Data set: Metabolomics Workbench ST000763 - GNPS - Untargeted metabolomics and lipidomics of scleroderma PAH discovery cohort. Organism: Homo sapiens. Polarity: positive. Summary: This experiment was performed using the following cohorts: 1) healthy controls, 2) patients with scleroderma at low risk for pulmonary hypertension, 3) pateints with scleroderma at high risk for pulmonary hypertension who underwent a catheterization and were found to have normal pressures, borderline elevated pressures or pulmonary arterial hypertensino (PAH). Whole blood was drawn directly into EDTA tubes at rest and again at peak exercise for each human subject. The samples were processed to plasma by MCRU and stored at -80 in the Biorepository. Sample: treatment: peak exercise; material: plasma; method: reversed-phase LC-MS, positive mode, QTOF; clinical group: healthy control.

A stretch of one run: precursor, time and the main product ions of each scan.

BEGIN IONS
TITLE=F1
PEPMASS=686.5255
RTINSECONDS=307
100.1145 6
184.0737 36
413.2484 4
474.4697 4
514.4556 30
545.4612 4
638.4473 39
638.4781 4
675.5367 87
686.5300 100
END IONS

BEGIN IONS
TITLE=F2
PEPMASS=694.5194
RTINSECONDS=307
74.0975 3
407.2569 2
474.4651 6
492.4798 7
579.5352 85
654.4099 2
664.9798 6
677.5198 3
694.5176 100
END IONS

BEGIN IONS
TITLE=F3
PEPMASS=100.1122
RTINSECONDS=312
53.0416 4
55.0578 100
83.0881 78
100.1146 63
END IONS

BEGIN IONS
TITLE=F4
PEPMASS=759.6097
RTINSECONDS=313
184.0739 26
701.5590 100
759.6086 20
END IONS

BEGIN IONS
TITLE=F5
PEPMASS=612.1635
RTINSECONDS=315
207.0314 17
223.0662 23
281.0545 89
297.0830 51
355.0705 100
357.0618 11
373.0799 14
595.1264 10
595.1520 14
612.1652 73
END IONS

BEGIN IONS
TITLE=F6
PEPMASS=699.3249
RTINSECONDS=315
83.0522 3
184.0703 18
595.1818 24
638.1432 9
639.1595 100
682.4018 3
697.5145 7
END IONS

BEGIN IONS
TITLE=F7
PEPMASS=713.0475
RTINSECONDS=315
184.0741 54
500.4826 5
540.4691 31
541.4848 17
664.4637 36
665.4663 22
683.5067 9
701.5620 100
702.5620 86
713.0439 94
END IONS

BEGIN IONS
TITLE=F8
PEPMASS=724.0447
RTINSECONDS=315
146.9805 3
500.4852 3
540.4729 76
541.4774 29
662.3624 2
664.4665 100
665.4713 52
724.0411 15
END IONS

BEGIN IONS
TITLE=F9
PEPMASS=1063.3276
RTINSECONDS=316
184.0718 10
540.4736 2
541.4633 3
664.4706 9
701.5548 45
702.5626 26
723.5362 49
724.5383 27
725.5477 2
1063.3187 100
END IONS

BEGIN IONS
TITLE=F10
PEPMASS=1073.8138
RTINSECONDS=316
540.4769 3
664.4666 12
723.5406 100
724.5421 5
1073.8140 68
END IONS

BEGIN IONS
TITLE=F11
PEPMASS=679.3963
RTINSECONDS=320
59.0631 35
184.0733 100
185.0791 26
186.0785 9
619.1864 26
621.3484 54
END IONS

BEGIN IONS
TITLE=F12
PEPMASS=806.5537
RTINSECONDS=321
184.0728 15
550.3577 2
606.4076 2
621.4337 2
661.4670 24
706.4613 2
724.5442 5
748.5474 4
760.5520 3
806.5552 100
END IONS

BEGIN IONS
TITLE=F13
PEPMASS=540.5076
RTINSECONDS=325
59.0630 15
100.1125 2
214.1409 2
464.4576 2
540.5090 100
END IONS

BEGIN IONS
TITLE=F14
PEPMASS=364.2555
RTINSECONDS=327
118.9196 4
162.9462 22
222.0229 5
239.1381 4
239.1872 3
250.2547 13
281.1757 4
329.2489 6
355.2493 34
364.2600 100
END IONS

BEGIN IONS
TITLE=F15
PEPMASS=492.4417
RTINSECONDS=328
100.1140 89
101.1157 36
102.1292 74
307.1051 33
363.1731 58
419.2345 53
429.3687 99
447.3497 76
475.3029 100
492.4463 43
END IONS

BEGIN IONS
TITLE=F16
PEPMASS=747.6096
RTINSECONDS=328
184.0730 34
689.5596 100
747.6031 43
END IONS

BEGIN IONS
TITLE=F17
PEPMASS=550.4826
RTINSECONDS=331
151.0736 5
165.0913 6
177.0919 6
279.1918 7
335.2625 5
373.3074 5
391.3126 5
409.3327 29
451.3758 100
550.4774 21
END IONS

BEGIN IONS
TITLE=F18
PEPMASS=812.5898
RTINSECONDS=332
184.0726 13
754.5353 100
812.5897 24
END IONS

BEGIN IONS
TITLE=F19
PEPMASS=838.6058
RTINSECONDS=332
184.0726 11
694.4482 4
753.5208 25
755.5218 2
780.5441 100
794.5143 2
838.5988 28
END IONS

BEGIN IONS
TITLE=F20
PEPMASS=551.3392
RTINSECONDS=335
327.0772 27
383.1401 44
439.2009 100
495.2626 75
END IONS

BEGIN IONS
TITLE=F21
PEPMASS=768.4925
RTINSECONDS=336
162.9533 5
184.0738 66
310.3077 9
547.4708 5
585.5007 5
709.4155 41
730.5509 4
750.5652 4
752.5217 6
768.4821 100
END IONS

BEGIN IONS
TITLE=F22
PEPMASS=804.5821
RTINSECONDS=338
184.0731 80
219.1740 89
220.1772 100
221.1804 45
222.1835 7
621.4763 7
731.4734 5
745.4633 6
787.5328 42
801.9742 4
END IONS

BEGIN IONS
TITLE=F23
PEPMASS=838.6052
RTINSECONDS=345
184.0730 11
780.5515 100
838.6041 20
END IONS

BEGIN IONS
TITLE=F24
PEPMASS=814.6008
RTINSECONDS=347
184.0733 12
756.5517 100
814.6017 23
END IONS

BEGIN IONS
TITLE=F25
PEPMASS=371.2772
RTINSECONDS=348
86.0989 9
118.9216 9
162.9469 67
184.0751 9
222.0180 18
236.2332 10
239.1463 10
264.2673 39
312.1896 8
362.2603 100
END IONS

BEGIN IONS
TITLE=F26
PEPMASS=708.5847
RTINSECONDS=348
184.0756 13
185.0746 8
186.0786 9
187.0819 4
502.5001 2
525.5119 2
649.5018 5
690.5881 1
703.5779 12
708.5854 100
END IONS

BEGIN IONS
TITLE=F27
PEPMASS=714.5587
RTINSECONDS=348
184.0726 36
502.5004 2
520.5086 4
542.4885 22
573.4876 71
599.5129 3
666.4851 35
703.5754 100
704.5786 8
714.5552 37
END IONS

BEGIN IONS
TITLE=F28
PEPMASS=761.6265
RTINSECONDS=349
184.0738 25
703.5741 100
761.6216 18
END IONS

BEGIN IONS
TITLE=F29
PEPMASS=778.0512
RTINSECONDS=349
146.9801 15
184.0738 62
595.4697 64
719.4656 93
725.5613 52
726.5569 35
727.5654 25
756.5503 100
758.5436 17
778.0549 31
END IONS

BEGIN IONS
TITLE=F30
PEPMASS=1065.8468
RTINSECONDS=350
184.0737 12
542.4828 3
666.4843 14
703.5744 100
704.5744 2
725.5562 59
1065.8419 64
END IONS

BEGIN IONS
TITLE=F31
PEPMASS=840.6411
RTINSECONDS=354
184.0733 12
782.5682 100
END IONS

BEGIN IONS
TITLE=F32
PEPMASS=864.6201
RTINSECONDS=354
184.0731 10
604.5380 11
804.5242 3
806.5673 100
864.6156 31
END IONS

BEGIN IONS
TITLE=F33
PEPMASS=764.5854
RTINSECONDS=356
184.0737 20
337.2745 9
579.5343 4
623.5033 100
706.5385 50
END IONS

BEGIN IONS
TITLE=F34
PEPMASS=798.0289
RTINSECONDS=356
184.0733 10
615.4912 9
627.5330 16
628.5353 11
763.4661 6
766.5322 11
767.5471 6
777.5324 4
790.5392 5
798.0273 100
END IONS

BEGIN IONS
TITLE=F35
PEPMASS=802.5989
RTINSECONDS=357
184.0732 20
219.1743 33
220.1767 14
597.4838 2
619.4673 29
743.4611 32
744.5527 100
785.5287 7
END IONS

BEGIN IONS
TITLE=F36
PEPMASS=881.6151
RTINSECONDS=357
184.0727 16
603.5317 18
604.5380 100
780.5469 2
782.5707 73
794.5737 3
864.5668 22
END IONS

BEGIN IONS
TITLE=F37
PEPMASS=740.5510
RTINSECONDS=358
184.0730 13
599.5029 66
681.5032 3
740.5475 100
END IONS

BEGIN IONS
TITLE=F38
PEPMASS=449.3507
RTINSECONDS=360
59.0634 100
84.0809 3
222.1529 4
350.3492 11
366.2307 9
END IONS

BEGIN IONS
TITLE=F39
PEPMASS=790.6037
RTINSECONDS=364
184.0724 33
605.5413 4
649.5165 5
732.5518 100
756.5510 2
END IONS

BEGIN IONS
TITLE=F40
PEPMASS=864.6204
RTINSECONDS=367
184.0730 10
806.5683 100
864.6195 20
END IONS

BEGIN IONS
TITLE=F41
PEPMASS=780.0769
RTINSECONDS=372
184.0729 49
185.0762 6
575.5023 4
597.4868 11
721.4744 13
758.5657 80
759.5682 100
760.5724 52
END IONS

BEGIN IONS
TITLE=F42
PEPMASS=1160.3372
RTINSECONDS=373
184.0722 11
597.4848 6
758.5693 77
759.5659 9
780.5488 100
781.5504 14
782.5709 39
804.5541 55
805.5461 5
1160.3325 65
END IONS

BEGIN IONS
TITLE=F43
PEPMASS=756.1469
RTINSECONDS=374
125.0000 2
184.0728 100
185.0752 5
END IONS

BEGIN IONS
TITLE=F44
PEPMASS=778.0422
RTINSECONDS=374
478.3291 7
479.3311 3
502.3284 11
503.3315 4
575.5035 3
576.5030 2
623.5078 1
649.4224 2
649.9205 3
778.0401 100
END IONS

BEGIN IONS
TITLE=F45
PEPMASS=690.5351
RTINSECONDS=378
125.0039 1
184.0739 23
549.4888 19
575.5086 5
690.5381 100
END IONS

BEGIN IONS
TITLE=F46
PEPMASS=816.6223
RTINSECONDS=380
184.0742 18
576.5077 4
675.5344 3
717.5251 3
758.5701 100
END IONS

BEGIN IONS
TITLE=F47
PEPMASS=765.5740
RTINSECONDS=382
579.5314 11
580.5367 100
624.5044 15
END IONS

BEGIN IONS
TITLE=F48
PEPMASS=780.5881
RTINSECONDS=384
146.9821 5
184.0729 100
575.5013 8
597.4853 33
625.5114 8
639.5248 16
721.4755 40
758.5662 82
759.5663 77
END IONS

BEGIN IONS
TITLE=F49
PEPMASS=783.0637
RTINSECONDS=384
124.9993 3
184.0732 100
185.0760 4
758.5674 3
759.5714 2
780.5478 3
781.5505 3
END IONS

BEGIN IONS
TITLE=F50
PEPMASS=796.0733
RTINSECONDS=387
184.0732 100
579.5353 7
623.4982 11
624.5049 5
747.4930 9
748.4912 7
766.5801 5
784.5819 62
785.5833 65
796.0709 22
END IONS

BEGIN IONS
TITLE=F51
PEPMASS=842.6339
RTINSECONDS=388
184.0731 11
784.5839 100
842.6353 21
END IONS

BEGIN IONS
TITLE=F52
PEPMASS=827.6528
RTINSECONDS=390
184.0731 21
445.3134 1
463.3283 11
465.3485 2
744.5693 1
767.5814 1
768.5817 5
769.5844 28
809.6516 4
827.6581 100
END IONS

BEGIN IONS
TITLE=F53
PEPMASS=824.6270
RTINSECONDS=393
184.0724 29
185.0769 4
737.5721 3
766.5700 100
END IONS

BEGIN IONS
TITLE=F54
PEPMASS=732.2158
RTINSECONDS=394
125.0002 2
184.0732 100
185.0766 10
714.5962 3
END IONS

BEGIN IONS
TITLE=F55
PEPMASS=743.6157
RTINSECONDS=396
124.9999 2
184.0731 100
185.0760 17
503.3315 3
601.5165 3
602.5216 43
741.2076 3
END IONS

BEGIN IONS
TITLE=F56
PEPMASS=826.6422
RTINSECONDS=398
184.0727 23
727.5301 3
766.5928 3
768.5902 75
826.6448 100
END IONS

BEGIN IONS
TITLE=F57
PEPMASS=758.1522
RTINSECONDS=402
124.9997 2
184.0728 100
END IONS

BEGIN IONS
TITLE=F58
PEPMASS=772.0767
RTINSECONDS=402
124.9998 4
184.0730 100
185.0758 13
599.5018 5
600.4975 4
723.4920 8
724.4918 6
760.5823 51
761.5869 44
772.0746 16
END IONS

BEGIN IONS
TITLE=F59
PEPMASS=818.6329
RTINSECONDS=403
184.0730 37
760.5821 100
END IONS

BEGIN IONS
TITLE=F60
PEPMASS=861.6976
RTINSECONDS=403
184.0729 71
185.0750 7
219.1730 6
552.3448 15
760.5806 100
761.5888 31
762.5877 68
770.5113 12
774.5468 3
798.4998 17
END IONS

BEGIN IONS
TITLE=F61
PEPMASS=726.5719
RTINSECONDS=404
337.2731 14
390.2766 8
585.5227 100
END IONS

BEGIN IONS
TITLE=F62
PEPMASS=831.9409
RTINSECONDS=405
184.0734 80
185.0771 12
648.5566 17
649.5125 26
772.5128 12
772.5634 27
786.6083 19
810.6028 100
811.6039 85
812.6118 20
END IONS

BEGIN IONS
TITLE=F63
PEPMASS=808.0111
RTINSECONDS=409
184.0731 27
185.0785 4
625.5190 3
749.5106 3
786.5978 84
787.6036 100
788.6052 48
END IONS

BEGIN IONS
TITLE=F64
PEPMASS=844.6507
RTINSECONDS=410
184.0733 13
786.5987 100
844.6418 30
END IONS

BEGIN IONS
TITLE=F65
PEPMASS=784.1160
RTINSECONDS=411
124.9987 3
184.0733 100
185.0743 7
765.6342 2
END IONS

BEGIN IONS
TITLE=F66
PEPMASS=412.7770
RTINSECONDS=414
163.0166 3
319.1952 100
323.2276 7
412.7779 34
END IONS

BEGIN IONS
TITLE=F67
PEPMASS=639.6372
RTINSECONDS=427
88.1133 26
264.2679 34
282.2759 5
516.4973 5
516.5162 6
534.5277 79
540.5375 11
552.5342 24
622.3254 5
639.6313 100
END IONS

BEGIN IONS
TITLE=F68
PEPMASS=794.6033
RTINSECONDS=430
184.0736 18
653.5494 56
794.5941 100
END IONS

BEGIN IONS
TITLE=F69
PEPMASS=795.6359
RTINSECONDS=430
184.0733 31
185.0761 5
653.5466 7
654.5519 100
END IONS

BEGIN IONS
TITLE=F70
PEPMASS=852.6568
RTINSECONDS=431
184.0728 17
361.2733 10
362.2777 7
392.2961 6
612.5428 6
752.5587 11
753.5580 62
792.5115 11
794.6024 100
852.6490 83
END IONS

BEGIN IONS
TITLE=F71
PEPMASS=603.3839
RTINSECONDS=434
88.1152 17
279.1146 100
END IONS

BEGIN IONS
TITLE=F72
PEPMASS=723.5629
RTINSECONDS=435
580.5371 26
581.5405 20
582.5443 100
723.5627 73
END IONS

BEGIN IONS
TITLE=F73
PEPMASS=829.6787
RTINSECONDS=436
184.0735 20
385.2725 9
386.2772 11
444.3214 6
445.3273 7
687.5676 2
688.5710 7
730.5712 3
771.6069 6
829.6744 100
END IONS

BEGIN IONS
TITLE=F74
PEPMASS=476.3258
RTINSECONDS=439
133.0833 3
235.0511 16
291.1160 27
310.1557 3
347.1784 80
393.1783 3
393.2267 6
403.2392 57
459.3004 100
476.3203 52
END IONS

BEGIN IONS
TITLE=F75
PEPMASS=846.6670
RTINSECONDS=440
184.0731 13
788.6146 100
END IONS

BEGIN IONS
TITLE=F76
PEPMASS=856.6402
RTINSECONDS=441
184.0729 11
739.6302 1
797.6221 1
798.6317 13
856.6404 100
END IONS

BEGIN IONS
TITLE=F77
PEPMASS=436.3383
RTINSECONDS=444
149.0226 39
167.0319 5
227.1353 6
236.2504 6
279.1603 6
391.2837 70
397.3027 12
406.3030 88
419.3227 8
436.3403 100
END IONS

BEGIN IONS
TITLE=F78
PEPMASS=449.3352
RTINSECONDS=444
59.0637 39
162.9472 13
264.2708 5
350.3328 14
404.3123 14
410.3072 17
419.3109 100
419.8130 9
420.3102 6
449.3363 80
END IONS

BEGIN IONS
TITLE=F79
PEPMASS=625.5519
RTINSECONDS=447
59.0638 16
625.5425 100
END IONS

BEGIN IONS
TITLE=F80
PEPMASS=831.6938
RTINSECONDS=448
184.0732 23
185.0758 1
773.6495 36
831.6875 100
END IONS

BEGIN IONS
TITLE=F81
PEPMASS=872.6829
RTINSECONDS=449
184.0728 14
814.6288 100
END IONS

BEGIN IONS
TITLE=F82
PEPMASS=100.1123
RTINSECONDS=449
53.0415 4
55.0582 100
83.0882 71
100.1144 58
END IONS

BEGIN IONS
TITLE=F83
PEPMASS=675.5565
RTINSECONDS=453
59.0639 20
100.1126 9
184.0745 100
383.1382 17
439.1955 92
495.2638 54
495.2832 10
551.3316 21
617.1810 88
END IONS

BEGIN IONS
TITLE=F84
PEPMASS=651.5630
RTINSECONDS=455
59.0626 20
100.1149 1
264.2688 4
339.2933 1
534.5215 14
552.5361 9
633.6169 1
633.6303 1
651.5653 100
END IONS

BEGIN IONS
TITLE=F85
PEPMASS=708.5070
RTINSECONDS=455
439.2016 3
495.2667 18
551.3285 25
607.3903 34
663.4518 74
667.2328 7
708.5102 100
END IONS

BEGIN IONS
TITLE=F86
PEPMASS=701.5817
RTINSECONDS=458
59.0677 10
184.0708 100
337.2746 11
END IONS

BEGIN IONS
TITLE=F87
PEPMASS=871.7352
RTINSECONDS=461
184.0733 16
813.6834 100
871.7385 15
END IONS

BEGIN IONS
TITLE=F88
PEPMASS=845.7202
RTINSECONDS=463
184.0737 17
787.5900 2
787.6663 100
845.7161 23
END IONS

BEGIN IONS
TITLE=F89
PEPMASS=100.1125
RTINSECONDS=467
53.0417 4
55.0578 100
83.0877 73
100.1141 61
END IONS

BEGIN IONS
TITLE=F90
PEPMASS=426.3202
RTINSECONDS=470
100.1129 15
162.9463 15
184.0738 2
222.0238 3
262.2559 6
308.2148 2
370.2499 1
417.2875 1
417.3112 15
426.3192 100
END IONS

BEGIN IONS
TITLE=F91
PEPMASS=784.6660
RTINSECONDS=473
184.0735 59
219.1746 8
236.2381 10
264.2682 10
586.5925 9
604.6006 50
622.6080 7
643.5987 11
725.5018 5
766.6529 100
END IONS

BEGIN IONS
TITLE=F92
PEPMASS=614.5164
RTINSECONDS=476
313.2741 13
314.2780 23
315.2800 16
339.2896 11
340.2943 24
341.2947 20
577.5175 3
578.5184 4
579.5251 100
597.5363 8
END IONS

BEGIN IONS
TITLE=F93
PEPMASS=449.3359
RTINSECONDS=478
59.0631 65
83.0939 2
264.2678 10
350.3437 18
362.2167 3
366.1653 3
407.1735 5
420.3206 7
428.8159 8
449.3383 100
END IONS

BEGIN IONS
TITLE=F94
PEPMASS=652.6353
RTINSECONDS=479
59.0631 16
263.2347 11
355.2825 100
379.2827 53
407.3141 86
547.4708 74
575.4963 15
617.5578 16
634.5999 15
652.6312 99
END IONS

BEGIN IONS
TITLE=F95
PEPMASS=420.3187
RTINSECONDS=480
162.9468 14
250.2621 3
264.2628 3
313.0045 10
325.0431 15
343.0495 4
367.3330 5
385.3286 4
411.3096 23
420.3202 100
END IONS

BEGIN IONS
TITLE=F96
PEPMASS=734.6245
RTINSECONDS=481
88.1135 25
100.1155 16
184.0730 100
336.1876 23
369.3539 17
629.6077 65
647.6132 18
674.2170 28
674.4701 32
674.4962 16
END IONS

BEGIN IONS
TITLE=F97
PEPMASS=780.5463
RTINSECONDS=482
146.9809 1
184.0753 1
264.2711 1
361.2743 1
575.5070 2
597.4861 6
720.5149 2
721.4748 11
745.6304 1
780.5507 100
END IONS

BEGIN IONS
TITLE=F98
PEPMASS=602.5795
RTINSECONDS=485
88.0772 3
88.1147 5
236.2357 3
250.2529 3
262.2521 22
264.2764 3
329.2997 4
567.5227 11
572.5694 3
602.5853 100
END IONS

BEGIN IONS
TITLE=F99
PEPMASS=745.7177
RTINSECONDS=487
184.0737 3
262.2552 6
264.2687 11
604.5455 2
610.5878 11
628.6002 100
646.6101 26
745.7144 29
END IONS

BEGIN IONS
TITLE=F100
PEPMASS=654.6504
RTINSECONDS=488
59.0633 13
88.1125 2
100.1161 2
184.0735 4
355.3123 2
429.3728 2
591.5923 2
619.5516 6
636.6052 6
654.6473 100
END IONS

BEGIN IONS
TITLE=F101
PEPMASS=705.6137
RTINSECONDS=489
59.0632 77
184.0724 100
185.0737 11
407.3072 17
408.3098 10
408.3215 19
435.2380 11
600.5038 13
629.6028 21
688.5677 24
END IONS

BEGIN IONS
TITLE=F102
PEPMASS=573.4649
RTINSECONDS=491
59.0650 18
369.3698 2
370.3496 2
370.3700 4
556.4275 4
573.4697 100
END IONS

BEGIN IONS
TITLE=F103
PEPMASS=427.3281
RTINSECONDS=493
100.1117 2
118.9165 2
162.9468 11
222.0216 5
264.2672 9
295.2048 1
308.2156 3
337.8603 2
418.3216 27
427.3270 100
END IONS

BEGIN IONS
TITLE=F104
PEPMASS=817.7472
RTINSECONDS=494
125.0004 3
184.0729 100
185.0760 44
186.0774 18
759.5648 4
799.6959 11
815.0934 5
END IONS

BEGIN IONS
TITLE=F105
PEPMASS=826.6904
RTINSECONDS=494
184.0728 29
654.6100 13
767.5914 3
778.5975 29
815.6946 100
END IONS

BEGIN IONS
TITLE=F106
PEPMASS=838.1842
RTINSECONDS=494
654.6130 68
655.6167 15
778.6032 100
779.6039 35
838.1797 32
END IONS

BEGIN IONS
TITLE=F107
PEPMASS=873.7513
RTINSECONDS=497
184.0733 15
786.5992 4
815.6995 100
873.7493 24
END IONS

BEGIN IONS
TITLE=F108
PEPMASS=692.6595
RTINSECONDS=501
59.0630 5
263.2377 2
369.3490 3
395.3251 2
577.4893 2
593.5984 12
657.5695 5
674.6376 6
675.5814 7
692.6602 100
END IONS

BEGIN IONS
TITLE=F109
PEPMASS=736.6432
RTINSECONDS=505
88.1129 37
100.1139 7
264.2657 16
265.2727 8
630.6146 14
631.6225 100
648.6275 8
649.6302 44
701.5620 9
719.5776 7
END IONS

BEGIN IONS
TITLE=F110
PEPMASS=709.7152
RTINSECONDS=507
88.1133 25
236.2379 6
264.2661 3
574.5876 2
586.5862 2
604.6028 40
610.6204 4
622.6140 15
664.4332 2
709.7139 100
END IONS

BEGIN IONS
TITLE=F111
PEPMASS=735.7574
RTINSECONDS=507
88.1132 19
184.0741 5
264.2666 8
266.2820 6
600.6174 4
612.6219 3
618.6180 25
630.6218 40
636.6272 100
648.6334 20
END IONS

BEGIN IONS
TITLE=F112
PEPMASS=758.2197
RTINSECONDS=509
147.0652 2
207.0326 2
221.0830 3
281.0511 17
341.0180 8
355.0697 5
415.0364 5
429.0883 10
503.1062 13
758.2197 100
END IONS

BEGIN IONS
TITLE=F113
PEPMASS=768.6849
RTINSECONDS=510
88.1139 10
184.0730 19
282.2790 11
310.3076 5
389.3014 5
514.3712 3
627.5358 21
669.6696 5
750.5557 4
768.6794 100
END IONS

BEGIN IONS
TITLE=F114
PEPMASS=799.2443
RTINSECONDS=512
59.0620 6
184.0740 11
337.2794 4
391.2996 5
670.6155 4
721.4662 1
739.1140 1
760.5980 5
799.2465 100
END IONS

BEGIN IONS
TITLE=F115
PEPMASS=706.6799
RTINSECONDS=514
385.3452 14
407.3134 9
409.3329 11
411.3479 9
433.3308 14
573.4842 9
601.5158 18
607.6174 16
689.5735 15
706.6759 100
END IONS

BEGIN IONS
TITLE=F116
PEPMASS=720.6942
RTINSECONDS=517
59.0624 6
184.0743 3
369.3522 7
579.5297 20
619.6060 3
619.6276 5
621.6354 3
644.6276 2
703.5630 2
720.6933 100
END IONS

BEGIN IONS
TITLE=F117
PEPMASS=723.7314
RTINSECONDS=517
88.1133 29
264.2677 10
369.3510 7
370.3550 9
600.6089 3
606.6163 6
618.6172 56
624.6270 21
636.6282 21
723.7310 100
END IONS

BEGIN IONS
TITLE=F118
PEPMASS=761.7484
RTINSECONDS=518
184.0731 24
185.0763 3
264.2692 12
278.2839 4
337.2717 3
626.6197 10
644.6332 100
662.6446 30
744.5411 3
761.7452 21
END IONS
